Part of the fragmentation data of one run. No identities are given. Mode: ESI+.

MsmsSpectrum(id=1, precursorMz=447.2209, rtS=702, ms2=[(185.1499, 15), (215.0479, 13), (245.0560, 13), (327.1695, 100), (328.1737, 16), (357.1786, 25), (387.1905, 54), (417.1987, 66), (418.2013, 10), (445.3014, 7)])

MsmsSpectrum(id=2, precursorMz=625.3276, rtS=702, ms2=[(477.9781, 5), (539.9932, 11), (557.9993, 4), (569.2595, 5), (570.2548, 4), (597.3302, 6), (622.0142, 100), (623.0170, 23), (623.3322, 16), (623.5063, 34)])

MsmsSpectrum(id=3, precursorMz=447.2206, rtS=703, ms2=[(155.1397, 9), (185.1479, 12), (215.0480, 9), (245.0570, 10), (327.1698, 100), (328.1759, 18), (357.1787, 16), (387.1899, 38), (417.1984, 54), (418.2054, 11)])

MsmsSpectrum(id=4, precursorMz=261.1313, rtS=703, ms2=[(259.1109, 100), (259.1461, 34)])

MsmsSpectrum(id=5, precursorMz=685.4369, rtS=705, ms2=[(137.0038, 19), (153.0005, 20), (171.0098, 36), (407.2890, 68), (408.2951, 18), (682.5522, 17), (682.9832, 13), (683.4180, 18), (683.5552, 20), (683.6132, 100)])

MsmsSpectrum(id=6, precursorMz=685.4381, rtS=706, ms2=[(137.0074, 13), (152.9998, 14), (171.0102, 46), (407.2924, 59), (408.2917, 17), (409.2908, 16), (663.0510, 10), (682.5532, 22), (683.4243, 11), (683.6146, 100)])

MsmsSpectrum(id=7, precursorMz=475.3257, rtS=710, ms2=[(245.0564, 15), (327.1702, 95), (328.1734, 14), (357.1776, 22), (387.1914, 38), (417.1990, 69), (418.2023, 12), (447.2085, 58), (448.2112, 12), (473.3328, 100)])

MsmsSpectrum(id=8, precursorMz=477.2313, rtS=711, ms2=[(185.1492, 5), (327.1706, 15), (328.1751, 3), (357.1786, 4), (387.1900, 6), (417.1980, 12), (418.2040, 3), (447.2089, 10), (448.2105, 3), (475.3141, 100)])

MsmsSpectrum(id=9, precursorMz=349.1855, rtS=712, ms2=[(123.0398, 12), (193.0790, 16), (221.0732, 10), (233.1071, 15), (291.1500, 53), (293.1283, 52), (347.1647, 100), (347.2416, 26), (347.3285, 12)])

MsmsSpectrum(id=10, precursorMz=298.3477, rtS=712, ms2=[(158.1851, 62), (186.2171, 100), (227.0477, 25)])

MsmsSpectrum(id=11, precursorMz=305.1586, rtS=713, ms2=[(91.0536, 27), (167.9888, 28), (212.2320, 78), (215.0464, 37), (245.0542, 21), (249.1028, 27), (275.0630, 17), (303.1371, 100)])

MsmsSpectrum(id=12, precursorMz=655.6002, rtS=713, ms2=[(123.0376, 19), (181.0796, 18), (295.1467, 17), (365.1432, 17), (407.2910, 20), (652.3359, 21), (652.5371, 15), (653.3489, 100), (653.5167, 21), (653.5729, 47)])

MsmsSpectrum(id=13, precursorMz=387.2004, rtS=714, ms2=[(69.0696, 6), (83.0835, 4), (185.1502, 12), (297.1608, 10), (324.3170, 4), (327.1695, 100), (328.1722, 18), (357.1776, 24), (358.1824, 6), (385.2800, 5)])

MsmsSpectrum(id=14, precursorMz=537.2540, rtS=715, ms2=[(275.0662, 32), (282.2723, 89), (327.1677, 52), (357.1729, 31), (417.1972, 58), (447.2089, 80), (477.2181, 100), (507.2307, 93), (508.2323, 32), (535.4535, 34)])

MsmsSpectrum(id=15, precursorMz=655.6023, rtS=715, ms2=[(153.0022, 27), (171.0071, 22), (407.2920, 24), (607.2990, 16), (613.2823, 21), (652.3291, 15), (653.2924, 21), (653.3489, 100), (653.5122, 22), (653.5635, 52)])

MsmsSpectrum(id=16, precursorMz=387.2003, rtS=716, ms2=[(83.0827, 10), (155.1381, 8), (185.1486, 14), (186.1520, 4), (297.1593, 6), (324.3176, 8), (327.1698, 100), (328.1721, 20), (357.1815, 22), (385.2840, 7)])

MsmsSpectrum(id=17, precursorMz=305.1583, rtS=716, ms2=[(91.0526, 53), (212.2317, 41), (215.0493, 14), (245.0588, 43), (249.1044, 19), (275.0693, 25), (303.1350, 100)])

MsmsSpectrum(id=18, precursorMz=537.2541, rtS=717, ms2=[(237.1057, 30), (282.2737, 92), (327.1717, 83), (387.1898, 48), (417.1996, 47), (447.2093, 39), (448.2142, 29), (477.2164, 89), (507.2268, 100), (535.3164, 28)])

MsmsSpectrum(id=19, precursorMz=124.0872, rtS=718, ms2=[(79.0530, 20), (83.0596, 4), (94.0663, 5), (106.0630, 23), (107.0690, 21), (108.0736, 5), (120.0792, 7), (121.0849, 32), (122.0940, 100), (124.0835, 12)])

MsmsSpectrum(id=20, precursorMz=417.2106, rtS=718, ms2=[(83.0836, 6), (155.1407, 5), (185.1487, 15), (215.0490, 6), (297.1636, 5), (327.1704, 100), (328.1744, 16), (357.1796, 24), (387.1889, 43), (388.1944, 8)])

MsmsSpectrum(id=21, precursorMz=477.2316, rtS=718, ms2=[(327.1711, 9), (357.1794, 2), (387.1935, 3), (417.1983, 6), (447.2077, 7), (474.3348, 2), (475.3145, 100)])

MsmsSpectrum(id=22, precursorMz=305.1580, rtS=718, ms2=[(91.0525, 52), (92.0565, 15), (135.0788, 12), (212.2340, 44), (245.0595, 32), (247.0868, 11), (275.0653, 12), (287.1007, 16), (303.1338, 100), (303.1686, 43)])

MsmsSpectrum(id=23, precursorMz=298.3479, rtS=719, ms2=[(74.0584, 22), (83.0837, 11), (158.1864, 73), (163.0259, 20), (184.2022, 11), (186.2166, 100), (256.2955, 14)])

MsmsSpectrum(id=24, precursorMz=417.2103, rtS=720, ms2=[(185.1499, 21), (215.0490, 6), (245.0601, 6), (297.1590, 10), (327.1706, 100), (328.1711, 25), (357.1812, 21), (358.1825, 6), (387.1903, 42), (388.1924, 11)])

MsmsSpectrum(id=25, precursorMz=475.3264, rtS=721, ms2=[(103.0352, 9), (185.1470, 19), (215.0486, 14), (327.1704, 50), (357.1787, 16), (387.1902, 28), (417.2004, 40), (418.2060, 10), (447.2097, 36), (473.3352, 100)])

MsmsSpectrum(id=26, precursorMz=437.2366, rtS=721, ms2=[(115.0737, 11), (181.0795, 14), (251.1257, 9), (295.1428, 9), (321.1378, 11), (335.1171, 12), (351.1664, 9), (369.2292, 9), (434.2799, 9), (435.2133, 100)])

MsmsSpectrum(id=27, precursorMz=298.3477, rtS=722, ms2=[(85.0975, 14), (158.1856, 62), (161.0103, 14), (186.2177, 100), (187.2148, 16), (254.2760, 14)])

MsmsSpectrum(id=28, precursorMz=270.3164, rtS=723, ms2=[(102.1263, 13), (103.1291, 6), (114.1252, 6), (148.0845, 6), (158.1867, 14), (184.2007, 10), (186.2175, 100), (187.0968, 5), (187.2202, 17), (230.1348, 7)])

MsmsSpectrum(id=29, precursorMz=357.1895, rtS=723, ms2=[(69.0678, 6), (155.1428, 7), (185.1473, 6), (296.2865, 6), (297.1648, 6), (324.3199, 8), (327.1716, 100), (328.1730, 14), (354.3980, 5), (355.2769, 8)])

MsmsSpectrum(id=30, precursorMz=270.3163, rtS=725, ms2=[(97.0624, 3), (100.1105, 2), (102.1260, 8), (148.0755, 2), (158.1877, 7), (184.2033, 10), (185.2065, 3), (186.2184, 100), (187.2214, 12), (226.2496, 3)])

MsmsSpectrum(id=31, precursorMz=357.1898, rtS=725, ms2=[(80.9457, 6), (83.0838, 14), (91.0513, 6), (185.1483, 19), (268.3026, 6), (313.1885, 6), (327.1716, 100), (328.1802, 9), (355.2350, 6), (355.2690, 7)])

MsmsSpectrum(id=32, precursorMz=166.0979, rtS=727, ms2=[(83.0600, 18), (84.9587, 9), (107.0606, 10), (120.0785, 5), (121.0862, 14), (124.0846, 100), (125.0862, 5), (136.1089, 16), (148.0834, 10), (164.1412, 15)])

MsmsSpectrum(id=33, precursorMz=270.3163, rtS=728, ms2=[(85.0999, 2), (102.1256, 8), (148.0835, 3), (158.1871, 2), (184.2027, 7), (186.2177, 100), (187.2203, 11), (226.2493, 3), (230.1345, 3)])

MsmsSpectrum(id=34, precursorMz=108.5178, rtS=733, ms2=[(72.9371, 100), (81.9371, 28), (87.0041, 42), (88.0064, 23), (90.9480, 32), (97.0090, 39), (98.9612, 56), (99.9470, 92), (101.9471, 22), (106.0151, 37)])

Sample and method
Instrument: maXis
Run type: blank
